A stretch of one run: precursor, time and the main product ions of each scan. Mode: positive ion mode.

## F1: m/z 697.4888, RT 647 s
117.0948: 1.00
424.2724: 0.99
438.2902: 0.95
482.3160: 0.95
679.4612: 0.95
447.2921: 0.95
453.2946: 0.92
505.3347: 0.87
409.2673: 0.84
621.4171: 0.82
389.2510: 0.82
477.3038: 0.79
395.2526: 0.77
467.3095: 0.76
563.3756: 0.76
419.2625: 0.75
651.4279: 0.72
540.3575: 0.67
380.2474: 0.64
511.3371: 0.62
175.1359: 0.60
535.3443: 0.58

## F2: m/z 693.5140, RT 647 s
679.4586: 1.00
117.0940: 1.00
453.2943: 0.92
447.2914: 0.90
505.3339: 0.89
175.1353: 0.87
563.3745: 0.81
621.4202: 0.81
389.2520: 0.80
477.3033: 0.78
424.2736: 0.77
419.2617: 0.77
482.3152: 0.75
409.2682: 0.75
511.3377: 0.72
467.3111: 0.70
395.2515: 0.63
380.2482: 0.63
651.4280: 0.60
535.3447: 0.58
438.2884: 0.56
496.3283: 0.52

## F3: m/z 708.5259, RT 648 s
117.0945: 1.00
447.2930: 0.94
706.4738: 0.91
175.1356: 0.74
417.2639: 0.72
621.4186: 0.70
679.4576: 0.69
563.3774: 0.67
389.2523: 0.65
475.3073: 0.63
706.8064: 0.62
505.3328: 0.60
504.3274: 0.59
446.2856: 0.58
438.2883: 0.58
409.2676: 0.58
467.3099: 0.56
695.4554: 0.52
533.3486: 0.52
706.1392: 0.50
463.2895: 0.50
405.2450: 0.45

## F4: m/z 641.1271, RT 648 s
447.2922: 1.00
505.3351: 0.81
563.3758: 0.75
389.2503: 0.71
621.4194: 0.63
117.0943: 0.56
175.1359: 0.48
409.2664: 0.44
438.2891: 0.39
467.3079: 0.38
380.2468: 0.35
313.2006: 0.32
496.3297: 0.31
233.1761: 0.30
371.2421: 0.24
331.2094: 0.24
157.1258: 0.23
115.0784: 0.23
438.7929: 0.22
622.4211: 0.21
99.0844: 0.20
506.3380: 0.19

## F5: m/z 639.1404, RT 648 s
447.2932: 1.00
117.0941: 0.87
505.3338: 0.74
389.2514: 0.72
563.3755: 0.59
233.1764: 0.57
438.2903: 0.54
175.1354: 0.53
409.2688: 0.52
621.4164: 0.50
467.3070: 0.48
380.2466: 0.42
186.1271: 0.35
496.3304: 0.34
525.3514: 0.33
313.2021: 0.30
409.7674: 0.30
87.0474: 0.27
157.1252: 0.26
108.0897: 0.24
371.2410: 0.24
448.2962: 0.24

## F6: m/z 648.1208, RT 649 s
447.2924: 1.00
505.3346: 0.77
621.4160: 0.75
389.2512: 0.75
563.3759: 0.71
467.3095: 0.68
409.2670: 0.64
438.2873: 0.62
645.6782: 0.53
645.9291: 0.50
496.3301: 0.49
117.0944: 0.48
380.2469: 0.47
645.4252: 0.36
175.1351: 0.34
525.3515: 0.33
331.2095: 0.32
313.1991: 0.29
438.7895: 0.29
351.2252: 0.28
467.8116: 0.28
622.4193: 0.28

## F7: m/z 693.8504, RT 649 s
447.2921: 1.00
679.4590: 0.93
505.3340: 0.90
117.0943: 0.87
563.3746: 0.84
419.2621: 0.80
482.3142: 0.74
389.2495: 0.73
175.1355: 0.72
453.2939: 0.72
409.2680: 0.70
621.4153: 0.70
424.2720: 0.66
651.4287: 0.64
477.3022: 0.63
593.3861: 0.62
511.3361: 0.61
467.3096: 0.58
395.2516: 0.58
438.2894: 0.57
496.3327: 0.57
535.3425: 0.55

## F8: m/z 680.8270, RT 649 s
677.7084: 1.00
677.9584: 0.84
677.4569: 0.64
678.4570: 0.52
447.2923: 0.44
678.2078: 0.43
117.0942: 0.39
678.7010: 0.37
175.1349: 0.36
563.3762: 0.33
505.3342: 0.32
433.2792: 0.31
389.2503: 0.30
621.4179: 0.30
431.2805: 0.29
607.4013: 0.29
678.9518: 0.28
467.3091: 0.27
549.3601: 0.26
491.3173: 0.26
402.2584: 0.26
665.4428: 0.24

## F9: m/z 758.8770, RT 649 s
117.0947: 1.00
175.1357: 0.87
755.5074: 0.63
755.8425: 0.57
157.1247: 0.53
505.3326: 0.46
447.2893: 0.45
233.1758: 0.45
115.0786: 0.42
519.3336: 0.41
99.0835: 0.40
737.5007: 0.39
409.2680: 0.38
755.1680: 0.37
563.3751: 0.34
389.2518: 0.31
679.4640: 0.30
756.1815: 0.30
490.3111: 0.28
133.0889: 0.28
468.2992: 0.28
621.4161: 0.28

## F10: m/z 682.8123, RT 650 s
679.4568: 1.00
447.2917: 0.97
438.2882: 0.90
117.0945: 0.75
431.2795: 0.73
621.4177: 0.69
433.2763: 0.69
460.3008: 0.68
402.2589: 0.68
665.4410: 0.66
389.2527: 0.66
563.3764: 0.64
680.4641: 0.63
409.2673: 0.61
489.3216: 0.60
496.3295: 0.57
505.3347: 0.55
491.3163: 0.54
175.1346: 0.51
607.4015: 0.49
380.2475: 0.47
518.3425: 0.47

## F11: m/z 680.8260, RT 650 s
677.7068: 1.00
117.0942: 0.75
677.4565: 0.74
677.9583: 0.70
447.2928: 0.60
491.3212: 0.55
505.3337: 0.51
678.4513: 0.47
433.2769: 0.47
563.3749: 0.45
621.4157: 0.43
438.2894: 0.43
607.4020: 0.43
678.2098: 0.42
409.2684: 0.41
665.4451: 0.41
175.1359: 0.38
389.2522: 0.38
549.3577: 0.36
402.2611: 0.35
460.3015: 0.35
431.2802: 0.34

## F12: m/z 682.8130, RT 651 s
447.2926: 1.00
505.3335: 0.96
431.2803: 0.90
489.3214: 0.84
433.2769: 0.83
460.3011: 0.82
621.4150: 0.80
117.0942: 0.79
679.4559: 0.78
563.3755: 0.76
402.2617: 0.76
438.2882: 0.73
665.4427: 0.70
491.3178: 0.70
380.2462: 0.68
409.2687: 0.67
389.2514: 0.62
607.4025: 0.60
467.3086: 0.59
518.3433: 0.59
680.4626: 0.56
175.1349: 0.51

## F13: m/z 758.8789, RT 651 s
117.0943: 1.00
175.1351: 0.68
447.2929: 0.54
99.0840: 0.52
679.4584: 0.46
157.1255: 0.45
755.5045: 0.45
563.3730: 0.43
233.1757: 0.43
621.4182: 0.40
755.1697: 0.38
505.3352: 0.38
403.2484: 0.38
115.0776: 0.38
389.2505: 0.35
737.4962: 0.34
432.2702: 0.33
461.2921: 0.32
490.3162: 0.32
186.1254: 0.31
433.2763: 0.31
438.2892: 0.31

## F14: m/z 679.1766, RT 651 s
677.4565: 1.00
447.2921: 0.77
117.0946: 0.69
621.4191: 0.66
489.3230: 0.65
665.4448: 0.62
433.2762: 0.62
505.3335: 0.62
491.3185: 0.59
409.2668: 0.57
563.3750: 0.57
389.2508: 0.57
438.2888: 0.55
431.2792: 0.53
460.3022: 0.49
607.4005: 0.49
375.2353: 0.49
380.2481: 0.46
402.2609: 0.45
175.1346: 0.44
373.2403: 0.42
496.3294: 0.42

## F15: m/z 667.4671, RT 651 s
447.2927: 1.00
389.2525: 0.83
505.3337: 0.82
621.4183: 0.78
438.2891: 0.77
117.0946: 0.73
409.2679: 0.70
648.4427: 0.66
467.3083: 0.62
648.1075: 0.60
380.2464: 0.57
496.3290: 0.54
563.3774: 0.53
175.1356: 0.39
525.3520: 0.35
351.2265: 0.34
467.8098: 0.32
371.2416: 0.32
409.7702: 0.31
554.3738: 0.31
438.7892: 0.30
313.1995: 0.29

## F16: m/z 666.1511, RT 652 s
447.2935: 1.00
663.1185: 0.99
563.3774: 0.83
117.0948: 0.80
505.3348: 0.80
621.4174: 0.79
389.2521: 0.75
663.4543: 0.69
438.2871: 0.60
409.2679: 0.59
380.2474: 0.54
662.7855: 0.53
467.3105: 0.51
175.1352: 0.49
525.3524: 0.45
496.3287: 0.43
186.1271: 0.34
663.7877: 0.33
409.7706: 0.31
371.2443: 0.30
438.7909: 0.30
496.8339: 0.29

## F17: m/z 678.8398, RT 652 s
447.2944: 1.00
117.0946: 0.91
433.2787: 0.89
621.4177: 0.83
505.3362: 0.82
563.3770: 0.81
438.2904: 0.78
175.1363: 0.76
389.2520: 0.72
409.2684: 0.71
460.3026: 0.71
467.3103: 0.68
665.4426: 0.67
491.3207: 0.67
431.2803: 0.63
607.4024: 0.62
380.2476: 0.60
489.3202: 0.59
375.2359: 0.58
402.2609: 0.55
518.3448: 0.53
496.3309: 0.52

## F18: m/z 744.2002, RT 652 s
117.0947: 1.00
175.1356: 0.74
157.1249: 0.71
737.5003: 0.58
740.8351: 0.57
563.3779: 0.52
621.4228: 0.50
447.2907: 0.48
679.4579: 0.48
526.3459: 0.48
739.4881: 0.47
409.2668: 0.43
740.4964: 0.43
505.3340: 0.42
233.1772: 0.41
449.2747: 0.40
99.0841: 0.40
389.2519: 0.37
741.1671: 0.37
439.2794: 0.37
380.2477: 0.36
186.1282: 0.34

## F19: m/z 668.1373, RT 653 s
447.2948: 1.00
438.2905: 1.00
666.4532: 0.96
409.2687: 0.87
563.3765: 0.86
467.3109: 0.83
505.3348: 0.80
389.2527: 0.79
621.4179: 0.79
380.2473: 0.68
117.0945: 0.63
496.3314: 0.59
438.7895: 0.56
525.3517: 0.48
467.8125: 0.46
496.8341: 0.44
409.7705: 0.44
175.1350: 0.43
186.1275: 0.38
648.4468: 0.38
351.2258: 0.37
331.2109: 0.36

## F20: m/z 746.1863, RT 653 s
746.1760: 1.00
117.0946: 0.09
439.2798: 0.08
175.1354: 0.07
679.4604: 0.06
389.2524: 0.06
447.2939: 0.06
438.2894: 0.06
468.3009: 0.06
737.5044: 0.06
621.4175: 0.05
526.3406: 0.05
409.2690: 0.05
497.3222: 0.05
467.3101: 0.05
410.2553: 0.05
99.0838: 0.05
157.1246: 0.05
505.3336: 0.05
739.4875: 0.05
563.3773: 0.05
391.2330: 0.04

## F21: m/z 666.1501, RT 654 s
447.2947: 1.00
563.3774: 0.86
621.4188: 0.84
505.3365: 0.83
389.2537: 0.78
467.3117: 0.66
438.2898: 0.63
117.0948: 0.62
409.2694: 0.57
496.3321: 0.46
380.2498: 0.45
175.1366: 0.44
525.3544: 0.37
409.7700: 0.36
186.1275: 0.32
157.1256: 0.31
313.2015: 0.30
663.1199: 0.29
371.2422: 0.29
467.8118: 0.28
351.2269: 0.28
622.4228: 0.27

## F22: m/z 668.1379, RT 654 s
447.2938: 1.00
409.2698: 0.90
467.3109: 0.80
621.4200: 0.78
563.3790: 0.78
389.2529: 0.76
505.3354: 0.75
438.2916: 0.74
666.4536: 0.72
496.3325: 0.63
380.2486: 0.62
117.0947: 0.54
525.3538: 0.46
438.7925: 0.40
467.8135: 0.38
175.1353: 0.38
496.8347: 0.37
409.7707: 0.35
351.2271: 0.32
186.1276: 0.32
554.3755: 0.32
313.1999: 0.31

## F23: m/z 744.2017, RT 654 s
117.0949: 1.00
175.1349: 0.71
447.2939: 0.62
505.3347: 0.60
157.1251: 0.54
679.4626: 0.54
233.1787: 0.52
740.8341: 0.47
563.3771: 0.47
389.2523: 0.46
99.0847: 0.45
468.3017: 0.44
681.4436: 0.42
739.4846: 0.42
438.2913: 0.41
449.2742: 0.41
737.5042: 0.41
439.2807: 0.41
526.3434: 0.40
467.3085: 0.39
555.3661: 0.39
740.4949: 0.38

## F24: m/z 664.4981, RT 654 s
447.2950: 1.00
621.4185: 0.77
505.3360: 0.74
389.2518: 0.69
563.3765: 0.67
409.2682: 0.66
438.2903: 0.65
496.3331: 0.56
117.0948: 0.53
467.3118: 0.53
380.2483: 0.44
175.1361: 0.43
438.7923: 0.36
525.3538: 0.30
313.2010: 0.29
351.2280: 0.27
371.2436: 0.26
186.1275: 0.26
554.3735: 0.26
467.8127: 0.25
409.7722: 0.25
622.4233: 0.24

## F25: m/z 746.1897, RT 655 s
117.0950: 1.00
468.3016: 0.98
497.3224: 0.93
438.2895: 0.92
447.2928: 0.89
737.5009: 0.88
410.2590: 0.84
439.2821: 0.84
526.3425: 0.83
679.4590: 0.83
621.4188: 0.78
175.1360: 0.78
563.3768: 0.78
467.3106: 0.75
505.3362: 0.74
555.3661: 0.71
381.2376: 0.69
380.2505: 0.67
389.2539: 0.66
409.2680: 0.66
496.3342: 0.65
739.4858: 0.64

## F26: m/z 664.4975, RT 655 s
447.2930: 1.00
505.3347: 0.91
621.4180: 0.89
438.2896: 0.78
563.3766: 0.78
389.2520: 0.76
409.2681: 0.69
467.3084: 0.67
117.0943: 0.66
496.3315: 0.59
380.2478: 0.52
175.1351: 0.41
438.7896: 0.37
525.3531: 0.37
467.8126: 0.34
371.2422: 0.34
351.2255: 0.33
313.1996: 0.29
496.8328: 0.29
564.3798: 0.28
409.7705: 0.27
331.2110: 0.26

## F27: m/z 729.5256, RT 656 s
117.0945: 1.00
447.2932: 0.70
175.1352: 0.64
505.3337: 0.62
621.4174: 0.62
389.2512: 0.55
679.4604: 0.52
475.3065: 0.51
233.1764: 0.51
157.1253: 0.50
417.2649: 0.49
563.3734: 0.48
726.4898: 0.42
504.3291: 0.42
446.2857: 0.40
695.4540: 0.39
409.2666: 0.38
533.3479: 0.37
405.2441: 0.35
99.0842: 0.35
637.4087: 0.34
463.2890: 0.34

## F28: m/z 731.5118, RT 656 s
117.0942: 1.00
504.3270: 0.79
447.2933: 0.79
563.3757: 0.78
446.2864: 0.75
679.4615: 0.74
417.2650: 0.71
475.3084: 0.71
409.2692: 0.70
438.2888: 0.67
389.2509: 0.66
505.3337: 0.65
621.4168: 0.62
175.1365: 0.55
467.3092: 0.52
99.0843: 0.52
388.2453: 0.50
533.3492: 0.50
496.3306: 0.49
695.4537: 0.48
380.2475: 0.47
359.2221: 0.43

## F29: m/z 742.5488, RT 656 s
117.0944: 1.00
175.1360: 0.90
621.4186: 0.78
467.3085: 0.77
505.3336: 0.77
497.3206: 0.75
737.4993: 0.74
447.2932: 0.72
740.4944: 0.72
739.4802: 0.70
679.4570: 0.68
468.3013: 0.67
389.2512: 0.67
438.2864: 0.65
439.2801: 0.64
409.2680: 0.63
563.3747: 0.63
526.3417: 0.59
233.1764: 0.58
740.8315: 0.58
555.3621: 0.55
681.4381: 0.54

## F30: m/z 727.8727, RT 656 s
117.0944: 1.00
725.4877: 0.89
175.1359: 0.80
679.4634: 0.77
447.2920: 0.75
438.2909: 0.67
621.4186: 0.67
505.3342: 0.66
475.3072: 0.64
417.2677: 0.63
504.3291: 0.63
563.3753: 0.63
725.2432: 0.61
389.2520: 0.61
446.2852: 0.59
409.2652: 0.58
99.0846: 0.57
726.1545: 0.54
233.1758: 0.53
533.3466: 0.51
579.3715: 0.51
725.8212: 0.49

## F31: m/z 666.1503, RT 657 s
447.2940: 1.00
505.3351: 0.88
621.4191: 0.87
563.3765: 0.83
438.2897: 0.74
389.2516: 0.70
467.3096: 0.63
409.2684: 0.61
117.0943: 0.56
496.3314: 0.47
380.2478: 0.43
175.1358: 0.41
525.3527: 0.38
467.8120: 0.33
438.7917: 0.33
331.2104: 0.28
313.2002: 0.27
622.4218: 0.27
409.7706: 0.27
371.2428: 0.26
186.1269: 0.25
564.3801: 0.25

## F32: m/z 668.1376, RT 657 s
447.2930: 1.00
438.2886: 0.92
621.4177: 0.87
409.2688: 0.87
467.3104: 0.81
505.3351: 0.80
389.2520: 0.77
563.3754: 0.70
496.3307: 0.66
380.2479: 0.64
117.0946: 0.53
525.3516: 0.47
186.1268: 0.41
175.1357: 0.39
409.7706: 0.37
313.1996: 0.37
438.7910: 0.36
496.8338: 0.35
351.2270: 0.33
371.2415: 0.32
467.8128: 0.32
331.2111: 0.30

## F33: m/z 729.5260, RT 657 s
117.0941: 1.00
175.1353: 0.78
505.3347: 0.62
563.3758: 0.59
447.2930: 0.57
679.4594: 0.54
621.4189: 0.54
157.1254: 0.52
695.4543: 0.52
409.2683: 0.52
389.2514: 0.49
475.3055: 0.49
446.2881: 0.48
467.3114: 0.47
637.4152: 0.44
504.3289: 0.44
99.0842: 0.43
438.2898: 0.42
579.3719: 0.41
405.2463: 0.40
233.1763: 0.40
463.2888: 0.40

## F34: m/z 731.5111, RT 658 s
447.2932: 1.00
446.2878: 0.96
504.3273: 0.93
117.0945: 0.90
417.2650: 0.90
475.3080: 0.86
679.4591: 0.84
505.3352: 0.75
438.2884: 0.73
621.4194: 0.73
563.3766: 0.72
175.1363: 0.70
389.2524: 0.68
533.3493: 0.64
467.3107: 0.64
695.4570: 0.62
388.2453: 0.62
157.1255: 0.61
380.2453: 0.56
562.3688: 0.55
409.2687: 0.55
405.2475: 0.53

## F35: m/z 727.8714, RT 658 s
117.0944: 1.00
447.2921: 0.97
679.4600: 0.78
505.3338: 0.75
175.1359: 0.73
725.4902: 0.72
417.2649: 0.71
475.3068: 0.68
467.3110: 0.68
389.2502: 0.67
621.4183: 0.67
563.3755: 0.66
438.2878: 0.64
446.2853: 0.64
233.1767: 0.59
99.0844: 0.59
533.3483: 0.58
504.3298: 0.58
695.4572: 0.57
157.1251: 0.56
409.2680: 0.56
405.2464: 0.55

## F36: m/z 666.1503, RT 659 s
447.2937: 1.00
621.4186: 0.93
563.3774: 0.89
505.3352: 0.87
389.2524: 0.78
438.2898: 0.73
467.3115: 0.68
117.0949: 0.63
409.2693: 0.62
496.3306: 0.50
380.2470: 0.48
175.1359: 0.46
525.3517: 0.36
438.7917: 0.32
186.1269: 0.30
622.4229: 0.29
496.8323: 0.28
409.7698: 0.28
313.1999: 0.28
467.8116: 0.27
564.3805: 0.27
351.2278: 0.27

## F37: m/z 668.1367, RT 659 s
447.2941: 1.00
467.3105: 0.84
621.4186: 0.84
438.2893: 0.83
389.2531: 0.82
505.3350: 0.82
409.2693: 0.81
563.3769: 0.73
496.3310: 0.71
380.2469: 0.63
117.0947: 0.48
525.3543: 0.43
438.7921: 0.39
409.7714: 0.38
467.8141: 0.38
351.2273: 0.34
554.3749: 0.33
186.1268: 0.32
175.1361: 0.32
313.2008: 0.32
622.4229: 0.31
496.8338: 0.31

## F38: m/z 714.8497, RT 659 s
117.0947: 1.00
447.2943: 0.72
175.1366: 0.70
482.3168: 0.69
563.3757: 0.64
621.4174: 0.64
477.3058: 0.60
419.2634: 0.60
505.3341: 0.59
679.4612: 0.57
651.4296: 0.57
709.4700: 0.57
453.2963: 0.56
389.2528: 0.54
438.2898: 0.51
157.1253: 0.50
511.3370: 0.49
535.3470: 0.48
424.2776: 0.47
186.1275: 0.46
496.3295: 0.44
667.7909: 0.44

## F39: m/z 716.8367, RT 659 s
453.2950: 1.00
438.2906: 0.89
447.2922: 0.88
117.0940: 0.86
482.3163: 0.86
505.3343: 0.86
389.2516: 0.86
679.4618: 0.82
409.2689: 0.82
714.2316: 0.82
709.4700: 0.80
424.2732: 0.79
395.2528: 0.78
467.3118: 0.75
714.4850: 0.71
419.2635: 0.68
496.3329: 0.66
563.3773: 0.65
175.1351: 0.64
511.3376: 0.64
621.4169: 0.63
651.4311: 0.60

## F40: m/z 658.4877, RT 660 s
655.6946: 1.00
447.2936: 0.86
655.9481: 0.81
409.2673: 0.74
505.3340: 0.72
655.4440: 0.69
438.2889: 0.67
656.1947: 0.66
563.3782: 0.61
389.2511: 0.61
117.0951: 0.59
496.3318: 0.59
175.1359: 0.56
467.3125: 0.54
621.4211: 0.54
380.2477: 0.47
233.1769: 0.41
157.1248: 0.36
438.7899: 0.32
554.3754: 0.31
351.2266: 0.30
108.0890: 0.29

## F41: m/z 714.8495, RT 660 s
117.0946: 1.00
447.2940: 0.79
175.1360: 0.79
621.4166: 0.71
453.2949: 0.71
679.4587: 0.69
505.3339: 0.69
563.3771: 0.63
709.4699: 0.59
477.3044: 0.58
409.2683: 0.55
438.2883: 0.55
389.2536: 0.54
424.2735: 0.54
467.3088: 0.54
482.3141: 0.51
419.2632: 0.51
395.2516: 0.49
511.3362: 0.49
651.4276: 0.46
593.3856: 0.46
361.2226: 0.42

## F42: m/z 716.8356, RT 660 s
453.2947: 1.00
117.0944: 0.95
482.3148: 0.93
395.2535: 0.93
447.2928: 0.91
389.2523: 0.85
511.3365: 0.85
505.3339: 0.85
424.2732: 0.83
714.2300: 0.82
409.2672: 0.81
709.4670: 0.79
438.2894: 0.74
175.1361: 0.73
380.2465: 0.73
467.3107: 0.71
496.3307: 0.71
714.4814: 0.70
419.2623: 0.70
621.4172: 0.70
563.3772: 0.69
679.4594: 0.69

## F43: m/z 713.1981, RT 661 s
117.0947: 1.00
482.3158: 0.81
175.1350: 0.77
505.3354: 0.72
679.4597: 0.71
424.2724: 0.70
447.2938: 0.70
453.2944: 0.69
709.4711: 0.67
621.4177: 0.67
511.3359: 0.63
651.4277: 0.58
467.3098: 0.57
563.3757: 0.56
409.2680: 0.56
395.2517: 0.56
477.3031: 0.53
419.2634: 0.52
389.2516: 0.52
593.3868: 0.49
380.2486: 0.48
438.2907: 0.47

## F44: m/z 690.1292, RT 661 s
667.4569: 1.00
667.7916: 0.98
668.1267: 0.76
668.4612: 0.32
687.1385: 0.22
686.8051: 0.19
688.4742: 0.14
668.7963: 0.12
687.4709: 0.12
687.8062: 0.09
688.2194: 0.08
686.4666: 0.07
687.9734: 0.07
671.1925: 0.05
670.9432: 0.05
669.1334: 0.04
233.1798: 0.04
117.0936: 0.03
688.1398: 0.03
671.4467: 0.03
409.2681: 0.03
467.3093: 0.03

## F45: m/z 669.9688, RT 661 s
667.7909: 1.00
667.4564: 0.86
668.1255: 0.61
668.4603: 0.29

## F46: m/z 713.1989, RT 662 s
117.0945: 1.00
447.2937: 0.83
505.3350: 0.81
679.4595: 0.80
482.3160: 0.79
453.2931: 0.77
438.2901: 0.71
424.2748: 0.67
175.1356: 0.66
395.2534: 0.65
477.3041: 0.65
709.4694: 0.65
389.2507: 0.64
419.2647: 0.63
467.3094: 0.60
621.4200: 0.59
99.0846: 0.58
511.3356: 0.56
409.2685: 0.56
563.3749: 0.56
535.3462: 0.56
651.4282: 0.54

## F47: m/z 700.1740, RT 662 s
697.1425: 1.00
697.4769: 0.60
696.8102: 0.57
117.0946: 0.56
447.2954: 0.53
175.1361: 0.50
621.4161: 0.47
409.2679: 0.45
505.3368: 0.44
433.2773: 0.44
438.2896: 0.43
157.1247: 0.42
682.1359: 0.40
431.2814: 0.38
467.3068: 0.38
682.4639: 0.37
697.8101: 0.36
460.3027: 0.35
679.4547: 0.35
389.2525: 0.34
563.3741: 0.33
549.3644: 0.33

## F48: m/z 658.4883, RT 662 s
655.6931: 1.00
655.9470: 0.71
655.4468: 0.67
656.1962: 0.63
447.2924: 0.58
563.3757: 0.47
117.0953: 0.46
505.3345: 0.43
438.2885: 0.42
409.2669: 0.39
389.2507: 0.38
175.1357: 0.38
656.4448: 0.30
467.3109: 0.29
621.4189: 0.26
380.2472: 0.26
496.3311: 0.23
313.1998: 0.23
438.7868: 0.21
496.8347: 0.20
233.1776: 0.19
467.8105: 0.19

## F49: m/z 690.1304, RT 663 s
667.7907: 1.00
687.1357: 0.86
667.4567: 0.76
686.8031: 0.66
668.1251: 0.65
687.4731: 0.50
668.4618: 0.33
687.8040: 0.22
688.4677: 0.19
686.4654: 0.18
688.2213: 0.12
668.7942: 0.10
687.9708: 0.07
688.1463: 0.07
447.2900: 0.05
670.9435: 0.05
671.4457: 0.04
175.1356: 0.04
409.2691: 0.04
671.1915: 0.04
669.1205: 0.04
226.9554: 0.03

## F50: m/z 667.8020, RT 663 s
447.2924: 1.00
621.4182: 0.88
438.2892: 0.86
505.3354: 0.82
563.3761: 0.79
409.2687: 0.77
467.3102: 0.76
389.2513: 0.76
496.3306: 0.59
117.0947: 0.59
380.2479: 0.58
525.3527: 0.42
438.7910: 0.41
467.8130: 0.39
175.1355: 0.36
313.2006: 0.35
351.2255: 0.32
186.1265: 0.30
409.7691: 0.30
371.2407: 0.28
622.4207: 0.27
496.8326: 0.27

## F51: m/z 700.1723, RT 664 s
117.0943: 1.00
447.2927: 0.80
505.3370: 0.67
563.3759: 0.64
665.4430: 0.64
489.3232: 0.64
679.4586: 0.64
460.3006: 0.62
467.3107: 0.62
433.2765: 0.61
431.2783: 0.59
438.2900: 0.57
402.2596: 0.57
389.2528: 0.56
621.4203: 0.56
491.3194: 0.55
518.3446: 0.53
175.1362: 0.51
697.1415: 0.50
157.1255: 0.50
607.4073: 0.50
496.3335: 0.48

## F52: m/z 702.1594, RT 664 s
438.2887: 1.00
117.0944: 0.99
460.3016: 0.93
467.3103: 0.90
447.2938: 0.86
431.2824: 0.83
505.3351: 0.82
409.2690: 0.77
665.4442: 0.72
389.2534: 0.71
402.2604: 0.71
679.4609: 0.69
433.2760: 0.66
375.2362: 0.64
518.3450: 0.63
496.3313: 0.62
621.4186: 0.62
489.3206: 0.61
563.3763: 0.60
175.1356: 0.58
380.2460: 0.57
549.3611: 0.56

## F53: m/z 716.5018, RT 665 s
453.2940: 1.00
482.3137: 0.87
679.4597: 0.84
117.0943: 0.84
709.4687: 0.77
621.4166: 0.75
467.3080: 0.74
505.3339: 0.73
447.2910: 0.73
409.2683: 0.72
424.2716: 0.68
651.4279: 0.66
438.2875: 0.65
511.3373: 0.65
395.2507: 0.64
477.3028: 0.63
389.2517: 0.63
419.2606: 0.62
496.3297: 0.61
563.3774: 0.61
714.4821: 0.60
175.1356: 0.60

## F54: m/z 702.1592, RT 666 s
117.0947: 1.00
460.3015: 1.00
467.3117: 0.85
431.2804: 0.81
679.4569: 0.79
621.4182: 0.78
447.2921: 0.77
433.2774: 0.76
438.2887: 0.75
505.3306: 0.73
518.3439: 0.73
489.3216: 0.71
491.3203: 0.70
389.2506: 0.68
402.2610: 0.68
496.3298: 0.66
409.2683: 0.63
375.2355: 0.60
563.3759: 0.59
665.4433: 0.58
380.2472: 0.57
547.3632: 0.53

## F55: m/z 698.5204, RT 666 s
431.2817: 1.00
447.2912: 0.94
679.4570: 0.88
438.2887: 0.85
117.0949: 0.85
460.3015: 0.81
505.3335: 0.81
563.3760: 0.79
402.2598: 0.76
409.2683: 0.76
433.2776: 0.75
621.4167: 0.75
491.3187: 0.73
489.3234: 0.72
467.3089: 0.71
665.4432: 0.71
175.1355: 0.69
496.3304: 0.66
389.2501: 0.65
607.4046: 0.64
373.2372: 0.56
518.3442: 0.55

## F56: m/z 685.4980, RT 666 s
682.4618: 1.00
682.8018: 0.56
682.1297: 0.50
505.3346: 0.41
447.2935: 0.39
117.0938: 0.34
621.4151: 0.34
563.3771: 0.33
389.2493: 0.33
409.2664: 0.32
679.4626: 0.32
667.4536: 0.31
438.2886: 0.29
667.7918: 0.28
467.3093: 0.28
682.2030: 0.26
496.3292: 0.26
175.1354: 0.26
525.3521: 0.22
380.2462: 0.22
233.1754: 0.17
683.1371: 0.16

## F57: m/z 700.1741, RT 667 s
117.0942: 1.00
447.2931: 0.84
679.4586: 0.82
621.4176: 0.80
505.3345: 0.79
433.2776: 0.75
438.2876: 0.74
175.1352: 0.70
431.2818: 0.69
389.2509: 0.67
665.4448: 0.67
460.3011: 0.64
491.3202: 0.64
489.3216: 0.64
409.2676: 0.62
563.3743: 0.59
607.4019: 0.59
518.3439: 0.58
467.3098: 0.58
402.2589: 0.57
549.3594: 0.55
375.2368: 0.51

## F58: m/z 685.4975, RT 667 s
682.4614: 1.00
447.2923: 0.72
505.3336: 0.68
621.4182: 0.64
679.4595: 0.64
389.2502: 0.63
117.0944: 0.61
467.3099: 0.57
409.2666: 0.57
563.3749: 0.50
175.1350: 0.49
438.2873: 0.46
682.8004: 0.46
496.3305: 0.43
682.1290: 0.39
380.2487: 0.35
438.7915: 0.30
525.3500: 0.29
667.4554: 0.28
667.7930: 0.28
467.8087: 0.28
682.2000: 0.27

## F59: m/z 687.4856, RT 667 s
447.2944: 1.00
409.2679: 0.89
438.2891: 0.86
467.3092: 0.85
621.4168: 0.82
679.4604: 0.78
389.2516: 0.76
505.3334: 0.75
496.3284: 0.69
563.3765: 0.66
667.4558: 0.63
117.0942: 0.62
380.2474: 0.54
438.7909: 0.50
667.7917: 0.48
525.3506: 0.47
175.1364: 0.46
680.4642: 0.44
409.7704: 0.40
467.8114: 0.39
496.8338: 0.39
351.2261: 0.38

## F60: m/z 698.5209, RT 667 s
447.2923: 1.00
460.3017: 0.92
679.4595: 0.89
117.0942: 0.88
438.2886: 0.85
489.3206: 0.84
433.2777: 0.84
431.2818: 0.81
402.2590: 0.78
621.4182: 0.74
491.3198: 0.73
467.3102: 0.69
505.3320: 0.68
563.3765: 0.68
409.2687: 0.66
389.2507: 0.65
665.4424: 0.64
607.4018: 0.63
696.7138: 0.62
496.3283: 0.62
175.1360: 0.57
549.3620: 0.56

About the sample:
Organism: Mus musculus
Acquired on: impact
Treatment: Trypanosoma cruzi infection (CL+Luc)
Time: day 3 post-infection
Method: LC-MS C18 positive ESI, maXis Impact
Extract: 50% methanol
Latitude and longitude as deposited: 32.84 N, 117.26 W
Health: Chagas disease (infected)
Infection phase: post
Material: feces
